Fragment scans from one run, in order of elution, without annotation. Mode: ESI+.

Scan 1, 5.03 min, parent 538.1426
538.146 -> I=100.0
538.136 -> I=49.4
281.061 -> I=37.4
283.051 -> I=37.4
521.114 -> I=37.4
521.134 -> I=37.4
521.156 -> I=37.4
477.950 -> I=24.1
505.119 -> I=24.1

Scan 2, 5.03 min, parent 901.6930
901.699 -> I=100.0
901.687 -> I=83.5
179.113 -> I=4.2
715.735 -> I=4.2
840.034 -> I=4.2
840.423 -> I=4.2

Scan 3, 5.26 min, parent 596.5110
596.515 -> I=100.0
579.484 -> I=21.1
534.850 -> I=10.3
579.460 -> I=10.3
59.063 -> I=5.2
111.120 -> I=5.2
490.833 -> I=5.2
490.961 -> I=5.2
495.206 -> I=5.2
508.914 -> I=5.2

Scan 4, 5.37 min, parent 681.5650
681.555 -> I=100.0
681.489 -> I=90.7
681.497 -> I=80.4
681.508 -> I=71.1
681.519 -> I=61.3
681.544 -> I=51.0
681.563 -> I=50.0
681.478 -> I=45.1
681.533 -> I=34.8
681.574 -> I=34.8
681.526 -> I=30.4
681.467 -> I=20.1
681.592 -> I=20.1
681.995 -> I=15.2

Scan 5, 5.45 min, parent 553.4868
553.485 -> I=100.0
536.463 -> I=16.1
536.443 -> I=12.2
536.469 -> I=12.2
59.063 -> I=3.9

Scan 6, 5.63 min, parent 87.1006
57.034 -> I=100.0
59.050 -> I=100.0
59.063 -> I=100.0
69.039 -> I=100.0
69.052 -> I=100.0
70.039 -> I=100.0

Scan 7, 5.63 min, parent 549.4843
549.489 -> I=100.0
549.482 -> I=87.9
540.905 -> I=35.0

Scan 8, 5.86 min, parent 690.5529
690.545 -> I=100.0
690.556 -> I=72.0
602.913 -> I=9.3

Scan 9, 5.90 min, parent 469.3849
469.378 -> I=100.0
469.387 -> I=52.6
381.025 -> I=10.3
104.996 -> I=5.2
132.144 -> I=5.2
168.138 -> I=5.2
175.097 -> I=5.2
382.240 -> I=5.2
384.874 -> I=5.2
387.170 -> I=5.2
406.895 -> I=5.2
407.919 -> I=5.2
408.921 -> I=5.2
409.075 -> I=5.2

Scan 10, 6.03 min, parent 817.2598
817.255 -> I=100.0
817.263 -> I=69.9
817.271 -> I=69.9
59.063 -> I=17.6

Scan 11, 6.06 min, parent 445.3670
429.081 -> I=100.0
445.371 -> I=83.6
59.062 -> I=67.2
445.365 -> I=67.2
59.070 -> I=50.8
429.107 -> I=50.8
341.019 -> I=32.8

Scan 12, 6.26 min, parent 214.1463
214.146 -> I=100.0
197.124 -> I=76.9
127.083 -> I=38.5
131.081 -> I=38.5
155.084 -> I=38.5

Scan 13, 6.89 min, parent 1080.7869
1080.794 -> I=100.0
1080.775 -> I=49.8
843.030 -> I=4.8
844.922 -> I=4.8
871.344 -> I=4.8
935.731 -> I=4.8
958.236 -> I=4.8
959.141 -> I=4.8
961.768 -> I=4.8
968.370 -> I=4.8
976.693 -> I=4.8
984.023 -> I=4.8
989.602 -> I=4.8
992.916 -> I=4.8

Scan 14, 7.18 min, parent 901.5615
901.568 -> I=100.0
901.551 -> I=99.5
884.553 -> I=51.8
624.501 -> I=41.6
624.511 -> I=36.0
884.515 -> I=36.0
624.518 -> I=31.0
884.527 -> I=31.0
624.525 -> I=20.8
624.483 -> I=15.7
804.557 -> I=15.7
884.498 -> I=15.7

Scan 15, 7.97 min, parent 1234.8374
1234.849 -> I=100.0
1234.834 -> I=87.5
1234.825 -> I=87.1
1230.985 -> I=8.2

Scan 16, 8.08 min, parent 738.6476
738.648 -> I=100.0
738.656 -> I=68.0
738.637 -> I=63.6
184.073 -> I=8.9

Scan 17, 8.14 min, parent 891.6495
891.655 -> I=100.0
833.604 -> I=86.7
891.638 -> I=84.6
833.588 -> I=65.4
833.579 -> I=48.9
833.563 -> I=43.6
614.544 -> I=21.8

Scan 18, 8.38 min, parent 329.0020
328.999 -> I=100.0
252.993 -> I=34.7
253.000 -> I=30.1
174.992 -> I=25.9
252.989 -> I=21.6
98.984 -> I=17.4
174.989 -> I=13.1
176.990 -> I=13.1
250.990 -> I=13.1

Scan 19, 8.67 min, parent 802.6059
744.554 -> I=100.0
802.602 -> I=90.0
802.610 -> I=76.1
744.543 -> I=64.8
744.570 -> I=64.5
744.535 -> I=46.8
744.527 -> I=25.4
744.578 -> I=23.6
744.512 -> I=11.4

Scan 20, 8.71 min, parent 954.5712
954.558 -> I=100.0
954.567 -> I=100.0
954.576 -> I=100.0
850.535 -> I=58.5
540.284 -> I=48.8
540.310 -> I=48.8
910.577 -> I=41.4
924.529 -> I=24.4

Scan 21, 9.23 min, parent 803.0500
783.567 -> I=100.0
783.575 -> I=89.6
783.555 -> I=58.4
803.047 -> I=33.0
803.055 -> I=33.0
783.583 -> I=27.9
803.039 -> I=22.0
783.607 -> I=11.3
782.579 -> I=8.3
782.527 -> I=5.4

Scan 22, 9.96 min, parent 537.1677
537.162 -> I=100.0
537.168 -> I=74.5
504.112 -> I=14.0
520.130 -> I=11.3
520.146 -> I=11.3
282.049 -> I=8.5
504.102 -> I=8.5
520.162 -> I=5.8
281.048 -> I=5.5

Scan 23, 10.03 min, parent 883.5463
883.555 -> I=100.0
883.542 -> I=79.2
796.568 -> I=12.4
796.600 -> I=12.4
810.574 -> I=8.0
825.611 -> I=8.0
831.561 -> I=8.0
184.067 -> I=4.0

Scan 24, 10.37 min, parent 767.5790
767.579 -> I=100.0
626.525 -> I=42.0
184.073 -> I=24.3

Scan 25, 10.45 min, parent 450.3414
450.347 -> I=100.0
59.062 -> I=27.7
59.069 -> I=22.3
59.077 -> I=5.4
59.084 -> I=5.4
60.065 -> I=5.4
60.072 -> I=5.4
84.046 -> I=5.4
283.120 -> I=5.4
284.122 -> I=5.4
284.889 -> I=5.4
324.254 -> I=5.4
345.993 -> I=5.4
392.228 -> I=5.4

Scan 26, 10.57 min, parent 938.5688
938.560 -> I=100.0
938.582 -> I=78.5
856.568 -> I=10.9
856.581 -> I=10.9
856.597 -> I=10.9
936.056 -> I=5.6
568.342 -> I=5.3
878.545 -> I=5.3
916.550 -> I=5.3
342.947 -> I=2.7

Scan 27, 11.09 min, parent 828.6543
770.601 -> I=100.0
770.594 -> I=99.5
770.578 -> I=93.6
770.617 -> I=78.1
770.629 -> I=66.3

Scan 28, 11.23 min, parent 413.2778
413.280 -> I=100.0
319.191 -> I=30.4
320.194 -> I=30.4
380.316 -> I=20.6
59.059 -> I=9.8

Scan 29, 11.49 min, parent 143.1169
143.119 -> I=100.0
143.116 -> I=77.7
84.081 -> I=16.8
59.072 -> I=10.9
83.088 -> I=10.9
101.008 -> I=10.9
101.107 -> I=10.9
102.091 -> I=10.9
59.065 -> I=5.4

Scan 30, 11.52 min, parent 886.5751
886.565 -> I=100.0
886.586 -> I=66.3
842.573 -> I=32.6
842.549 -> I=21.9
126.088 -> I=5.3

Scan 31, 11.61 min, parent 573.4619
573.470 -> I=100.0
573.460 -> I=87.1
59.063 -> I=12.7
59.059 -> I=3.1
515.399 -> I=3.1
515.441 -> I=3.1
529.252 -> I=3.1
530.198 -> I=3.1
531.790 -> I=3.1

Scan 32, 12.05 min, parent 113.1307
69.035 -> I=100.0
56.048 -> I=50.0
58.078 -> I=50.0
59.072 -> I=50.0
69.075 -> I=50.0
71.046 -> I=50.0
84.083 -> I=50.0
84.094 -> I=50.0
85.070 -> I=50.0
85.081 -> I=50.0

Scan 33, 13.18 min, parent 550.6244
550.629 -> I=100.0
550.623 -> I=94.7
59.061 -> I=4.8
421.359 -> I=4.8
449.386 -> I=4.8
458.773 -> I=4.8
506.917 -> I=4.8
515.376 -> I=4.8
533.181 -> I=4.8
533.420 -> I=4.8
533.534 -> I=4.8
534.197 -> I=4.8

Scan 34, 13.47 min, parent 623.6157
623.619 -> I=100.0
623.609 -> I=80.7
59.063 -> I=7.2
59.059 -> I=4.7
59.069 -> I=4.7

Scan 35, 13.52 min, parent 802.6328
802.630 -> I=100.0
802.638 -> I=73.7
802.618 -> I=65.8
802.654 -> I=47.9
802.674 -> I=30.6
802.602 -> I=27.6
802.590 -> I=16.9
802.506 -> I=13.6
802.558 -> I=13.6
802.686 -> I=13.6
802.698 -> I=10.3
802.706 -> I=10.3
802.730 -> I=6.6
803.066 -> I=3.3

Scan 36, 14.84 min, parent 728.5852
728.591 -> I=100.0
710.626 -> I=10.9
251.104 -> I=5.4

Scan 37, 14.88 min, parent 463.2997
463.307 -> I=100.0
446.116 -> I=75.5
463.301 -> I=75.5
446.122 -> I=56.4
446.104 -> I=43.6
446.128 -> I=37.4
446.134 -> I=37.4
430.097 -> I=31.3
179.025 -> I=25.2
446.149 -> I=25.2

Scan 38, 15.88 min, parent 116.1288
74.098 -> I=100.0
72.085 -> I=4.9

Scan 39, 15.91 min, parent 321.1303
321.130 -> I=100.0
149.023 -> I=19.6
59.069 -> I=9.8

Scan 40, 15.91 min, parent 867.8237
867.765 -> I=100.0
867.802 -> I=78.8
867.823 -> I=70.0
867.832 -> I=56.2
867.786 -> I=52.9
867.794 -> I=52.5
867.844 -> I=38.3
867.852 -> I=25.4
867.698 -> I=21.3
867.723 -> I=21.3
867.744 -> I=21.3
867.648 -> I=17.1
867.711 -> I=17.1
867.753 -> I=17.1

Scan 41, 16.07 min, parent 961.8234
961.838 -> I=100.0
961.855 -> I=92.6
961.829 -> I=86.3
961.816 -> I=82.8
961.846 -> I=64.2
961.890 -> I=56.5
961.807 -> I=56.2
961.776 -> I=47.4
961.881 -> I=46.0
961.873 -> I=45.6
961.908 -> I=40.7
961.785 -> I=39.6
961.917 -> I=38.6
961.763 -> I=36.1

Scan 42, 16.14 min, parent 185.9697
185.974 -> I=100.0
185.968 -> I=57.0
143.962 -> I=33.6
167.962 -> I=29.0
167.966 -> I=18.7
127.086 -> I=14.0
127.089 -> I=14.0
157.971 -> I=14.0
125.956 -> I=9.3

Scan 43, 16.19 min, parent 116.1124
74.098 -> I=100.0
72.082 -> I=5.1

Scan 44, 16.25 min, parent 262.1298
262.131 -> I=100.0
59.063 -> I=3.9
82.019 -> I=3.9
99.042 -> I=3.9
113.065 -> I=3.9
116.100 -> I=3.9
118.991 -> I=3.9
135.977 -> I=3.9
141.091 -> I=3.9
147.101 -> I=3.9
158.046 -> I=3.9
160.986 -> I=3.9
166.021 -> I=3.9
173.065 -> I=3.9

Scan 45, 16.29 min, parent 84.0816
84.081 -> I=100.0
84.088 -> I=29.9
84.040 -> I=4.9

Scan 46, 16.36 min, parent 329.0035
329.004 -> I=100.0
174.996 -> I=31.4
252.990 -> I=31.4
98.981 -> I=26.3
98.985 -> I=26.3
174.988 -> I=21.1
250.999 -> I=21.1
252.997 -> I=21.1
176.986 -> I=16.0
253.006 -> I=16.0

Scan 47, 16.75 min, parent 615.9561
615.957 -> I=100.0
615.947 -> I=83.1
494.792 -> I=10.8
531.031 -> I=10.8
571.972 -> I=10.8

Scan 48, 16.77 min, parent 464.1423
447.113 -> I=100.0
447.104 -> I=93.9
447.122 -> I=93.9
464.137 -> I=93.9
464.143 -> I=86.6
447.098 -> I=50.0
447.131 -> I=50.0
343.018 -> I=24.4
429.078 -> I=24.4
431.073 -> I=24.4

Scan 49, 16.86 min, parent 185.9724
185.974 -> I=100.0
167.962 -> I=52.1
143.964 -> I=34.4
167.966 -> I=24.3
143.969 -> I=20.9
125.956 -> I=17.6
143.959 -> I=17.6
125.951 -> I=13.5
157.971 -> I=13.5
85.082 -> I=6.8

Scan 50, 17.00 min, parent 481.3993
481.401 -> I=100.0
59.066 -> I=11.3

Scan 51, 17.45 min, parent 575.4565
575.410 -> I=100.0
575.416 -> I=76.4
575.464 -> I=76.4
575.396 -> I=73.0
575.433 -> I=68.6
575.474 -> I=57.3
575.450 -> I=54.0
575.389 -> I=46.1
575.427 -> I=46.1
575.444 -> I=46.1
575.488 -> I=46.1
575.376 -> I=38.2
575.254 -> I=30.3
575.267 -> I=30.3

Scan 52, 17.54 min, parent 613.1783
613.180 -> I=100.0
613.187 -> I=54.4
552.970 -> I=8.9
555.198 -> I=8.9
569.272 -> I=8.9

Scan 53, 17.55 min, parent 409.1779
409.179 -> I=100.0
409.173 -> I=83.2
244.952 -> I=16.8
351.176 -> I=16.8
301.151 -> I=10.9

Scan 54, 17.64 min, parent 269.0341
186.998 -> I=100.0
186.992 -> I=64.3
104.991 -> I=55.3
105.028 -> I=46.4
251.967 -> I=46.4
187.031 -> I=26.8

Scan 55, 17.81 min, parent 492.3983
492.394 -> I=100.0
102.128 -> I=67.7
492.404 -> I=63.1
102.131 -> I=47.7
391.281 -> I=10.8
429.224 -> I=10.8
432.139 -> I=10.8
434.129 -> I=10.8

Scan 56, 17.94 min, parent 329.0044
329.000 -> I=100.0
252.991 -> I=50.3
252.998 -> I=43.6
174.996 -> I=37.4
98.984 -> I=31.3
174.991 -> I=31.3
176.989 -> I=25.1
253.005 -> I=25.1
174.985 -> I=19.0
251.000 -> I=19.0
252.987 -> I=19.0
176.983 -> I=12.3
250.982 -> I=12.3

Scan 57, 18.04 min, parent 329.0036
252.993 -> I=100.0
252.998 -> I=100.0
174.992 -> I=85.9
98.986 -> I=71.8
174.989 -> I=71.8
176.989 -> I=71.8
174.996 -> I=57.7
176.985 -> I=57.7
250.995 -> I=57.7
250.999 -> I=57.7
98.990 -> I=43.7
250.986 -> I=28.2

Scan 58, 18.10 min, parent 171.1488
171.149 -> I=100.0
171.152 -> I=49.9
72.050 -> I=6.1
83.086 -> I=6.1
84.078 -> I=6.1
89.071 -> I=6.1
58.069 -> I=3.1
59.059 -> I=3.1

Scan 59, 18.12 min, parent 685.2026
685.198 -> I=100.0
685.209 -> I=84.3
113.112 -> I=7.5
208.029 -> I=7.5
222.088 -> I=7.5
430.082 -> I=7.5
494.808 -> I=7.5
561.331 -> I=7.5
561.763 -> I=7.5
561.836 -> I=7.5
570.584 -> I=7.5
591.848 -> I=7.5
592.395 -> I=7.5
600.781 -> I=7.5

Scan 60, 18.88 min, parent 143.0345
83.000 -> I=100.0
101.110 -> I=100.0
101.112 -> I=100.0
143.036 -> I=100.0
82.997 -> I=75.6
84.080 -> I=75.6
84.084 -> I=75.6
84.014 -> I=48.8
101.006 -> I=48.8
101.101 -> I=48.8
101.950 -> I=48.8
125.028 -> I=48.8

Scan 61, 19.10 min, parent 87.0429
87.045 -> I=100.0
59.051 -> I=39.2
59.064 -> I=19.6

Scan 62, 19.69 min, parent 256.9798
214.961 -> I=100.0
240.144 -> I=100.0
59.060 -> I=50.0
81.067 -> I=50.0
172.939 -> I=50.0
179.102 -> I=50.0

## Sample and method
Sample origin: Homo sapiens
Preparation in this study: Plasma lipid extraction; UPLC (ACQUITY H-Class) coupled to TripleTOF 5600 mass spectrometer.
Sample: material: plasma; clinical group: cervical cancer
Dataset: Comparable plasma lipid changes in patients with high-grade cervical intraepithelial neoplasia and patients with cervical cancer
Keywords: Cervical cancer, Lipid metabolism
